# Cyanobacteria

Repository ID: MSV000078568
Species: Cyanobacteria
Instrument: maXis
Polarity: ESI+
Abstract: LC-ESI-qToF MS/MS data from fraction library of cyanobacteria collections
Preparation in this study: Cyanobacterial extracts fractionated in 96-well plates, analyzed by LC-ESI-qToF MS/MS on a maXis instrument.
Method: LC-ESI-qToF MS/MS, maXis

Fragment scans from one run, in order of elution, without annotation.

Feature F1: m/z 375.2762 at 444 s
116.051 [49.5]
125.095 [50.5]
197.024 [51.6]
205.088 [59.1]
222.089 [57.0]
289.178 [61.3]
293.166 [51.6]
320.195 [53.8]
332.163 [47.3]
373.220 [100.0]

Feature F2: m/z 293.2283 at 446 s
115.961 [69.5]
118.864 [67.8]
151.145 [67.8]
158.968 [69.5]
159.111 [76.3]
161.141 [88.2]
177.113 [100.0]
200.108 [66.1]
247.206 [69.5]
291.146 [71.2]

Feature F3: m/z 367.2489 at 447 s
129.068 [37.1]
187.913 [35.6]
213.094 [35.6]
215.063 [33.3]
245.816 [39.4]
291.159 [37.1]
293.209 [58.3]
342.158 [34.1]
365.099 [42.4]
365.134 [100.0]

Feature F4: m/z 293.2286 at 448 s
90.979 [61.8]
149.094 [60.3]
158.962 [77.9]
160.131 [60.3]
212.937 [61.8]
214.138 [72.1]
249.185 [73.5]
249.229 [100.0]
273.218 [69.1]
291.278 [63.2]

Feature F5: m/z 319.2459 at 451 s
123.112 [33.6]
159.118 [68.7]
161.136 [42.6]
220.174 [32.1]
251.133 [34.3]
257.187 [51.5]
263.096 [32.1]
275.201 [100.0]
317.129 [37.3]
317.157 [35.8]

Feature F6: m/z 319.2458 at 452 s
105.066 [61.5]
150.947 [50.6]
155.090 [54.9]
158.955 [54.9]
177.129 [59.4]
220.171 [100.0]
257.187 [75.9]
275.194 [73.6]
279.026 [51.6]
289.186 [51.6]

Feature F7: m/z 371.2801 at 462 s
48.934 [27.8]
88.098 [29.2]
151.118 [27.3]
161.140 [26.3]
269.223 [36.8]
309.217 [100.0]
310.221 [39.2]
348.164 [27.8]
369.226 [41.6]
369.257 [27.3]

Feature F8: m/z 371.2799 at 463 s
157.087 [12.0]
159.114 [13.2]
165.130 [12.7]
199.133 [12.9]
213.165 [16.4]
229.199 [13.9]
288.930 [16.4]
309.217 [100.0]
310.229 [32.8]
369.250 [12.7]

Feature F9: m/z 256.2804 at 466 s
103.075 [57.4]
136.989 [59.0]
145.119 [59.0]
180.077 [100.0]
198.106 [65.5]
213.004 [67.2]
214.911 [77.0]
237.178 [68.8]
238.126 [86.8]
240.266 [63.9]

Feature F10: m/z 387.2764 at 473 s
217.119 [46.5]
218.126 [12.5]
258.160 [49.7]
259.162 [14.8]
261.144 [12.9]
273.150 [11.1]
299.160 [100.0]
300.163 [38.5]
369.241 [25.2]
370.240 [13.2]

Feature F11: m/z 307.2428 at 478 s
93.069 [20.1]
145.114 [21.0]
149.089 [21.5]
165.889 [23.3]
171.131 [20.1]
190.838 [21.9]
243.209 [22.4]
245.841 [21.9]
259.179 [20.6]
305.158 [100.0]

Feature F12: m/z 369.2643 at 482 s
263.131 [100.0]
266.199 [69.8]
296.996 [72.4]
309.223 [60.5]
321.119 [60.5]
348.171 [79.0]
353.247 [80.3]
367.134 [61.8]
367.202 [96.0]
367.235 [65.8]

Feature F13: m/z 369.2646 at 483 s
151.040 [80.3]
155.182 [70.5]
173.074 [72.1]
173.129 [68.8]
269.142 [75.4]
281.138 [100.0]
293.177 [80.3]
295.191 [80.3]
311.231 [77.0]
312.233 [70.5]

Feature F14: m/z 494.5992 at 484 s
145.097 [67.1]
175.103 [55.3]
214.928 [64.4]
270.311 [64.4]
282.905 [69.7]
288.924 [60.5]
290.925 [65.8]
307.226 [100.0]
379.217 [56.6]
415.240 [55.3]

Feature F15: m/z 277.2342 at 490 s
121.101 [28.8]
131.082 [24.6]
135.116 [63.0]
147.115 [90.4]
148.117 [28.5]
189.126 [26.3]
189.160 [42.7]
213.164 [54.1]
231.173 [100.0]
232.174 [46.3]

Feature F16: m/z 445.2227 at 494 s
197.975 [67.7]
223.090 [73.9]
232.103 [78.5]
240.170 [80.0]
242.928 [76.9]
317.151 [66.1]
352.059 [66.1]
396.383 [69.2]
404.216 [100.0]
443.326 [96.9]

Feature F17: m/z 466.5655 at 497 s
193.082 [100.0]
199.108 [61.1]
263.109 [66.2]
359.204 [71.4]
377.103 [87.0]
443.159 [58.4]
445.185 [75.3]
447.119 [55.8]
463.785 [58.4]
464.243 [68.8]

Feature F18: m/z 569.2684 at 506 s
197.024 [87.1]
226.948 [100.0]
259.125 [79.6]
313.270 [90.7]
407.243 [77.8]
506.202 [94.5]
510.456 [90.7]
522.823 [87.1]
552.498 [81.5]
567.337 [79.6]

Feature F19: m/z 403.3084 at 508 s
123.047 [47.9]
197.989 [36.8]
249.129 [32.5]
261.222 [37.6]
295.109 [35.1]
307.230 [41.0]
318.688 [53.0]
362.885 [32.5]
384.235 [34.2]
401.262 [100.0]

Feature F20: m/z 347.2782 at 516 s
133.095 [67.1]
134.109 [75.3]
160.137 [56.2]
163.113 [64.4]
189.088 [64.4]
235.138 [63.0]
302.225 [64.4]
307.284 [79.4]
345.147 [93.1]
345.241 [100.0]

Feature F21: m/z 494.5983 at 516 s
133.099 [55.2]
134.109 [46.7]
226.949 [100.0]
274.903 [50.5]
307.113 [44.0]
343.132 [44.0]
393.263 [43.0]
424.983 [43.0]
455.316 [43.0]
492.301 [44.0]

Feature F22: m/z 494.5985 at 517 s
206.199 [93.2]
242.272 [100.0]
268.307 [74.6]
271.314 [81.4]
294.279 [86.4]
307.151 [78.0]
356.907 [81.4]
378.873 [76.3]
451.189 [76.3]
476.063 [76.3]

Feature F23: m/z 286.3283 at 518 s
105.070 [41.3]
144.107 [61.3]
148.129 [32.0]
157.909 [39.3]
189.162 [33.3]
203.104 [36.0]
233.232 [36.0]
255.213 [40.0]
284.299 [100.0]
284.351 [41.3]

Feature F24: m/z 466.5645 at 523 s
243.286 [70.9]
249.176 [77.4]
288.923 [90.3]
325.783 [87.1]
393.090 [70.9]
398.809 [79.0]
401.153 [83.8]
463.259 [77.4]
463.289 [100.0]
464.284 [88.7]

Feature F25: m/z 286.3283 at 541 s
98.103 [6.5]
102.091 [5.6]
139.107 [5.0]
144.104 [6.0]
177.153 [5.6]
211.097 [6.2]
220.934 [8.2]
240.235 [4.9]
284.146 [5.2]
284.294 [100.0]

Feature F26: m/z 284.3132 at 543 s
109.105 [88.0]
124.117 [78.0]
135.118 [84.0]
165.040 [76.0]
170.079 [100.0]
174.047 [84.0]
218.912 [86.0]
243.131 [94.0]
259.087 [82.0]
282.130 [82.0]

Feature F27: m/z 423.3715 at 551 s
149.029 [50.9]
173.082 [46.5]
186.897 [41.2]
216.922 [38.6]
227.202 [37.7]
288.926 [100.0]
299.275 [44.7]
310.874 [43.9]
374.278 [50.9]
385.205 [72.8]

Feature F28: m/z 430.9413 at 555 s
158.963 [16.2]
226.951 [100.0]
227.952 [7.9]
312.297 [9.0]
415.253 [7.0]
428.230 [10.9]
428.295 [7.7]
428.744 [7.9]
429.171 [9.6]
429.320 [21.9]

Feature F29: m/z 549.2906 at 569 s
158.968 [91.3]
178.143 [89.5]
185.010 [93.0]
294.114 [100.0]
321.864 [93.0]
331.164 [89.5]
355.228 [84.2]
476.740 [80.7]
479.246 [80.7]
482.262 [78.9]

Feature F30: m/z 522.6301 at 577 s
184.900 [83.3]
213.220 [81.5]
228.118 [83.3]
288.917 [83.3]
320.860 [79.6]
363.177 [96.3]
391.365 [77.8]
485.293 [87.0]
489.806 [100.0]
519.293 [77.8]

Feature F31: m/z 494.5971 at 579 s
226.953 [77.6]
229.114 [79.8]
242.283 [50.0]
270.317 [100.0]
272.329 [62.7]
288.923 [81.9]
379.952 [57.4]
482.237 [50.0]
488.349 [55.3]
492.544 [68.1]

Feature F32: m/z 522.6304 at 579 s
148.958 [53.0]
168.151 [61.5]
226.945 [88.0]
270.303 [54.2]
275.164 [55.4]
287.157 [61.5]
321.194 [53.0]
414.294 [60.3]
520.538 [57.8]
520.581 [100.0]

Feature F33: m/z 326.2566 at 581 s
93.074 [63.5]
192.870 [54.1]
209.154 [54.1]
219.207 [78.4]
261.211 [68.9]
268.262 [56.8]
268.895 [55.4]
286.309 [71.7]
286.907 [56.8]
307.261 [100.0]

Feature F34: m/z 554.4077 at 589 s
312.324 [36.7]
352.893 [45.6]
417.249 [36.1]
430.913 [34.3]
543.384 [50.9]
551.361 [100.0]
551.638 [58.0]
552.347 [46.2]
552.391 [44.4]
552.887 [49.7]

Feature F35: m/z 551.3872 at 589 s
190.026 [54.2]
233.123 [62.6]
284.305 [73.4]
314.743 [59.0]
414.781 [71.1]
481.264 [100.0]
492.811 [56.6]
548.461 [56.6]
548.852 [60.2]
549.570 [66.2]

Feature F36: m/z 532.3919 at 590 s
226.989 [40.5]
241.047 [36.5]
254.152 [57.1]
358.270 [42.8]
401.273 [40.5]
521.367 [100.0]
521.873 [39.7]
529.889 [78.5]
530.360 [36.5]
530.863 [35.7]

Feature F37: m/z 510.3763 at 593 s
158.974 [9.8]
307.233 [11.0]
358.279 [11.5]
428.018 [13.7]
499.341 [10.8]
500.863 [10.6]
507.328 [11.5]
507.871 [15.1]
508.328 [15.7]
508.582 [100.0]

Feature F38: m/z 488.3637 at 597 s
216.923 [54.7]
343.180 [43.4]
351.697 [46.2]
356.840 [43.4]
373.689 [64.1]
452.171 [50.9]
477.345 [50.0]
485.289 [100.0]
485.347 [60.4]
486.508 [48.1]

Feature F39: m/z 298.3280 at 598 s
153.004 [48.3]
184.885 [56.0]
185.896 [46.6]
234.914 [39.0]
239.059 [36.5]
252.883 [41.5]
257.239 [39.8]
258.277 [48.3]
259.286 [100.0]
259.857 [51.7]

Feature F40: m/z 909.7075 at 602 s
168.061 [14.7]
226.950 [100.0]
362.925 [21.6]
430.922 [17.0]
445.880 [15.3]
517.414 [18.7]
702.860 [18.2]
770.863 [19.6]
839.504 [17.0]
841.490 [25.1]

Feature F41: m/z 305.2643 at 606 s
109.101 [75.9]
123.106 [85.2]
131.116 [100.0]
158.974 [98.1]
200.090 [77.8]
283.728 [77.8]
287.204 [79.6]
292.776 [81.5]
303.154 [83.3]
303.740 [88.9]

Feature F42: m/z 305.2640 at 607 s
100.966 [79.7]
148.929 [58.0]
187.158 [84.1]
204.110 [58.0]
231.079 [69.6]
238.903 [100.0]
284.952 [82.6]
285.187 [52.2]
303.097 [60.9]
303.138 [52.2]

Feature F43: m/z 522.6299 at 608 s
184.888 [68.9]
252.875 [37.0]
271.326 [39.3]
288.933 [38.5]
377.813 [37.8]
388.849 [100.0]
480.512 [66.7]
481.542 [40.8]
519.357 [43.7]
520.578 [49.7]

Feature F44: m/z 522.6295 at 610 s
185.895 [73.8]
219.125 [59.1]
250.076 [55.7]
320.862 [100.0]
388.849 [92.1]
419.283 [54.5]
474.315 [79.5]
480.168 [60.2]
480.526 [54.5]
520.592 [67.0]

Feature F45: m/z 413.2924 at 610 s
171.004 [12.2]
226.947 [17.0]
245.056 [12.9]
284.811 [14.0]
300.902 [12.2]
301.140 [42.9]
352.310 [14.3]
371.151 [11.9]
410.468 [100.0]
411.474 [37.8]

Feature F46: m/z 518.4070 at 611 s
249.064 [22.8]
292.772 [17.1]
303.729 [15.8]
305.134 [34.5]
361.192 [52.2]
362.196 [20.4]
417.253 [38.0]
473.321 [100.0]
474.314 [32.6]
516.367 [15.5]

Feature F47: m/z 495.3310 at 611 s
226.950 [100.0]
242.281 [51.3]
268.300 [36.1]
270.315 [40.0]
356.904 [31.8]
362.919 [26.1]
432.354 [21.7]
492.341 [27.0]
492.552 [30.5]
493.551 [24.8]

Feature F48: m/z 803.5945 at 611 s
226.949 [5.1]
301.140 [12.1]
302.142 [3.8]
413.265 [100.0]
414.267 [32.3]
415.268 [4.7]

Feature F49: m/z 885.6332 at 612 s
226.946 [7.2]
411.472 [6.1]
413.262 [21.0]
414.268 [13.1]
494.562 [97.9]
495.299 [100.0]
495.568 [43.0]
496.299 [28.5]
496.567 [15.2]
497.300 [6.5]

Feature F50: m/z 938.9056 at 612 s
158.963 [14.8]
221.126 [8.8]
226.949 [15.6]
253.074 [7.0]
288.916 [6.8]
414.263 [7.4]
466.531 [100.0]
467.535 [30.0]
468.545 [15.1]
768.388 [8.6]

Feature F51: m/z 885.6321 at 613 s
226.952 [14.0]
362.927 [7.9]
410.466 [8.4]
494.567 [100.0]
495.299 [35.3]
495.569 [35.2]
496.306 [13.0]
496.572 [15.2]
622.561 [8.3]
882.592 [7.9]

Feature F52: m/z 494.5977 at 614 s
48.048 [28.7]
226.951 [100.0]
242.279 [45.2]
248.063 [29.2]
270.314 [78.2]
288.923 [48.9]
370.722 [29.8]
471.795 [34.6]
492.298 [31.9]
492.551 [88.3]

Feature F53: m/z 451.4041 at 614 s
158.981 [33.6]
242.285 [32.0]
271.174 [36.7]
303.730 [44.6]
371.174 [32.8]
413.267 [100.0]
414.268 [38.3]
419.753 [35.9]
431.272 [33.6]
448.776 [43.0]

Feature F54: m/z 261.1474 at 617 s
151.033 [55.7]
155.145 [67.1]
164.080 [54.3]
169.012 [58.6]
173.919 [74.3]
189.979 [50.0]
213.086 [67.1]
259.115 [42.8]
259.279 [100.0]

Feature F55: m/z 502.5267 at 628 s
86.103 [37.7]
184.894 [58.9]
226.950 [100.0]
252.875 [54.1]
260.155 [32.9]
320.863 [39.0]
364.939 [40.4]
388.843 [68.5]
459.288 [37.7]
500.513 [76.7]

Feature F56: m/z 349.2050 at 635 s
161.136 [79.5]
199.201 [88.6]
309.269 [79.5]
331.262 [88.6]
347.140 [100.0]
347.250 [70.4]

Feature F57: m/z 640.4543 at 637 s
129.986 [85.5]
158.963 [83.7]
186.123 [89.1]
221.006 [81.8]
284.284 [92.8]
284.811 [100.0]
362.928 [89.1]
608.867 [89.1]
638.382 [89.1]
638.599 [87.3]

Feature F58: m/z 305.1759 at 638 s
128.958 [50.7]
156.988 [54.6]
225.039 [74.7]
232.091 [60.0]
276.870 [48.0]
303.106 [100.0]
303.140 [46.7]
303.195 [57.3]

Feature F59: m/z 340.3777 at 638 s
205.078 [84.1]
242.992 [84.1]
270.857 [81.8]
271.083 [84.1]
331.071 [100.0]

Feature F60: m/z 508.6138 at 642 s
184.898 [36.8]
235.127 [34.7]
267.301 [36.8]
306.895 [40.3]
424.082 [36.1]
437.174 [33.3]
441.301 [100.0]
442.306 [48.6]
492.550 [47.2]
506.332 [68.8]
